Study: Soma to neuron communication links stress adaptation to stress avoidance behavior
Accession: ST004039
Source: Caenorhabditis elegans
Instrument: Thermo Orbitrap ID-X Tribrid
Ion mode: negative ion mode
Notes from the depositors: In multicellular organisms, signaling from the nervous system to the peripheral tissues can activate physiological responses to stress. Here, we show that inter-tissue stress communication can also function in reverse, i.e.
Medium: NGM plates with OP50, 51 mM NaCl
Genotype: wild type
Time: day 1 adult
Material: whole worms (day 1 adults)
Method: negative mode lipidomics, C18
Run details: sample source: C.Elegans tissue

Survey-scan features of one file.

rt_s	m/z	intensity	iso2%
484	575.3070	8.2e4	-
484	750.5060	7.9e4	-
484	499.2907	7.9e4	-
484	411.3111	7.6e4	-
484	575.3433	6.6e4	-
484	537.4883	6.3e4	-
484	545.3326	4.6e4	-
484	344.1792	4.5e4	-
485	788.5206	2.3e5	-
485	341.2329	1.4e5	-
485	353.2693	8.4e4	-
485	513.2700	5.5e4	-
485	402.2210	5.4e4	-
485	551.3069	5.2e4	-
485	497.3843	5.2e4	-
485	321.1917	4.7e4	-
485	513.3064	4.7e4	-
485	383.3162	4.5e4	-
487	439.3788	4.5e5	-
487	774.5278	2.7e5	-
487	906.5464	2.2e5	-
487	810.5279	1.6e5	-
487	253.1080	1.3e5	-
487	345.2278	1.1e5	-
487	369.1550	8.5e4	-
487	573.3277	6.1e4	-
487	429.3581	5.8e4	-
487	459.2958	5.7e4	-
489	734.4751	3.4e5	-
489	335.1709	6.1e4	-
489	772.4915	5.8e4	-
489	577.2862	5.5e4	-
489	415.3059	5.1e4	-
489	258.1425	4.7e4	-
490	784.4913	4.2e5	17
490	393.2981	2.4e5	-
490	397.3681	2.2e5	-
490	684.4600	1.8e5	-
490	437.2387	5.0e4	-
490	349.1862	5.0e4	-
